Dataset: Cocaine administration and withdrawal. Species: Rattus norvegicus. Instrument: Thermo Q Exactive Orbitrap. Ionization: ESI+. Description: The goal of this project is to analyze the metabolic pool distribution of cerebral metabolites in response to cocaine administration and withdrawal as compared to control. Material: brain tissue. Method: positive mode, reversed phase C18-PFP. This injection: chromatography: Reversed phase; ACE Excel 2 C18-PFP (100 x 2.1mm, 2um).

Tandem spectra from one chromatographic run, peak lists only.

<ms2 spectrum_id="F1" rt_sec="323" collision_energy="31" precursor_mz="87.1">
<mz_array>55.2 57.2 69.1</mz_array>
<intensity_array>999 87 605</intensity_array>
</ms2>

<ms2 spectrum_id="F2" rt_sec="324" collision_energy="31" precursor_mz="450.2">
<mz_array>145.1 216.7 288.9 360.9 432.9</mz_array>
<intensity_array>164 126 390 71 999</intensity_array>
</ms2>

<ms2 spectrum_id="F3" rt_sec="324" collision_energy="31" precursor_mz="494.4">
<mz_array>184.2 476.3</mz_array>
<intensity_array>346 999</intensity_array>
</ms2>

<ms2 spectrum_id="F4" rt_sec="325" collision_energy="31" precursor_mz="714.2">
<mz_array>473.1 528.4 529.0 584.3 584.9</mz_array>
<intensity_array>440 227 999 102 555</intensity_array>
</ms2>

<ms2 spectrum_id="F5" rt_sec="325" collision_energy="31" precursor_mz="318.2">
<mz_array>257.2 271.1 273.1 275.0 283.2 285.1 287.0 291.0 299.1 301.1</mz_array>
<intensity_array>378 728 479 429 366 927 999 407 845 853</intensity_array>
</ms2>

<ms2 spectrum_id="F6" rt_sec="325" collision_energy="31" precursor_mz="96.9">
<mz_array>55.0 69.0 79.3</mz_array>
<intensity_array>999 562 108</intensity_array>
</ms2>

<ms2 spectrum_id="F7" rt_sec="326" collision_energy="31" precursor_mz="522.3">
<mz_array>216.8 288.3 289.0 361.0 391.3 432.4 433.1 503.5 504.4 505.1</mz_array>
<intensity_array>126 57 446 112 43 42 79 79 121 999</intensity_array>
</ms2>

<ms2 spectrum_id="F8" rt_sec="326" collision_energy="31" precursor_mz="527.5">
<mz_array>355.1 456.5 465.2 471.4 480.5 481.5 483.3 495.3 509.0 527.4</mz_array>
<intensity_array>210 154 186 248 295 223 157 190 999 485</intensity_array>
</ms2>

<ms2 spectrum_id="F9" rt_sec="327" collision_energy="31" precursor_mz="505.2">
<mz_array>445.0 446.0 468.6 472.4 473.4 475.0 477.4 486.4 487.3 488.0</mz_array>
<intensity_array>548 522 431 399 999 725 589 838 777 413</intensity_array>
</ms2>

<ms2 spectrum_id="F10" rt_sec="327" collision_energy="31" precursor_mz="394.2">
<mz_array>182.7 201.2 267.2 281.1 285.2 307.1 308.4 361.2 363.2 377.2</mz_array>
<intensity_array>131 174 564 144 462 182 257 175 155 999</intensity_array>
</ms2>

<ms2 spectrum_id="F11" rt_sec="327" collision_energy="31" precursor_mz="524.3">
<mz_array>216.4 288.9 289.9 361.9 433.9 505.9</mz_array>
<intensity_array>46 164 231 76 73 999</intensity_array>
</ms2>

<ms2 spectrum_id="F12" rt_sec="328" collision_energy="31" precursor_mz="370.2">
<mz_array>135.2 161.2 189.2 203.3 233.2 243.2 257.2 259.3 273.2 287.3</mz_array>
<intensity_array>583 847 546 685 754 999 723 659 559 669</intensity_array>
</ms2>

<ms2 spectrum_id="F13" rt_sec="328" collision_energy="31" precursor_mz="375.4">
<mz_array>191.4 249.1 265.3 301.3 329.2 343.3 347.4 355.8 357.2 358.1</mz_array>
<intensity_array>295 409 495 348 910 509 368 299 615 999</intensity_array>
</ms2>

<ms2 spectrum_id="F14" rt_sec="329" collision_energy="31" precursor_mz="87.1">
<mz_array>55.1 57.2 69.2</mz_array>
<intensity_array>999 110 489</intensity_array>
</ms2>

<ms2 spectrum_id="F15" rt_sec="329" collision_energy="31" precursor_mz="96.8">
<mz_array>55.1 69.2 79.2 97.1</mz_array>
<intensity_array>437 999 294 110</intensity_array>
</ms2>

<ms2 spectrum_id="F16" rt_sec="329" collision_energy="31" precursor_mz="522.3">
<mz_array>184.1 216.4 288.9 361.1 432.9 504.9</mz_array>
<intensity_array>285 80 386 85 76 999</intensity_array>
</ms2>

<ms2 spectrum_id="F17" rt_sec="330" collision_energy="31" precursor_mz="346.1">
<mz_array>311.2 313.1 329.1</mz_array>
<intensity_array>214 47 999</intensity_array>
</ms2>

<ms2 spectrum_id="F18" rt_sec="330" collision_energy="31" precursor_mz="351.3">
<mz_array>239.1 269.1 305.1 307.8 314.9 318.1 319.2 323.3 333.1 334.2</mz_array>
<intensity_array>127 116 112 132 130 112 294 152 999 182</intensity_array>
</ms2>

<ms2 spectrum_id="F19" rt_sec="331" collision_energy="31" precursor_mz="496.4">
<mz_array>184.1 478.4</mz_array>
<intensity_array>371 999</intensity_array>
</ms2>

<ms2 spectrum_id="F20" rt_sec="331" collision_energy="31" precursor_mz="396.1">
<mz_array>269.3 287.2 361.3 378.6 379.3</mz_array>
<intensity_array>185 605 163 75 999</intensity_array>
</ms2>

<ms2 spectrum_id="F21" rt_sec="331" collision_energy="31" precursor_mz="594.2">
<mz_array>216.7 288.4 289.0 361.0 432.2 433.0 504.9 576.4 577.1</mz_array>
<intensity_array>135 156 597 223 41 230 157 187 999</intensity_array>
</ms2>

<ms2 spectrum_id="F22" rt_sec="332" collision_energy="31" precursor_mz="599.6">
<mz_array>221.7 318.1 390.5 527.4 528.4 552.7 567.1 581.0 582.2 599.6</mz_array>
<intensity_array>166 163 184 161 171 141 172 906 396 999</intensity_array>
</ms2>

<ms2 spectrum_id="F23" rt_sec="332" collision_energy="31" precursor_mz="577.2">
<mz_array>265.1 405.1 520.2 530.1 533.1 544.4 546.8 558.1 559.7 568.0</mz_array>
<intensity_array>310 183 435 213 223 202 292 204 999 213</intensity_array>
</ms2>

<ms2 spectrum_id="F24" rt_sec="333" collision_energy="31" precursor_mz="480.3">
<mz_array>339.4 419.2 462.1</mz_array>
<intensity_array>812 77 999</intensity_array>
</ms2>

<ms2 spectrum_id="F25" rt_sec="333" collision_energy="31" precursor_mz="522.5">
<mz_array>184.1 504.4 505.5</mz_array>
<intensity_array>322 999 134</intensity_array>
</ms2>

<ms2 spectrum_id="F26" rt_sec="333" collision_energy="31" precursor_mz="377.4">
<mz_array>134.9 150.2 182.2 234.3 277.3 312.1 345.5 346.7 359.1 360.4</mz_array>
<intensity_array>355 390 315 316 321 431 447 523 999 375</intensity_array>
</ms2>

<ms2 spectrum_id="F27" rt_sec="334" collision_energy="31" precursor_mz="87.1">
<mz_array>55.1 57.2 69.2</mz_array>
<intensity_array>999 107 519</intensity_array>
</ms2>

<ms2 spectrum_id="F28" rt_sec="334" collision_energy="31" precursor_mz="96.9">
<mz_array>55.1 64.9 67.2 68.3 69.2 79.1</mz_array>
<intensity_array>999 197 506 86 920 450</intensity_array>
</ms2>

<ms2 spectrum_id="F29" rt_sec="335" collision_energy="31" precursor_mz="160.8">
<mz_array>114.1 117.1 118.2 119.2 128.0 129.1 133.2 142.1 143.1 144.3</mz_array>
<intensity_array>64 150 70 66 233 999 88 96 197 58</intensity_array>
</ms2>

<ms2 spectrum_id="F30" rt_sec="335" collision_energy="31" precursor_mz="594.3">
<mz_array>216.2 288.3 289.0 361.0 432.9 504.8 561.4 562.5 576.1 577.1</mz_array>
<intensity_array>76 86 600 174 231 138 279 59 95 999</intensity_array>
</ms2>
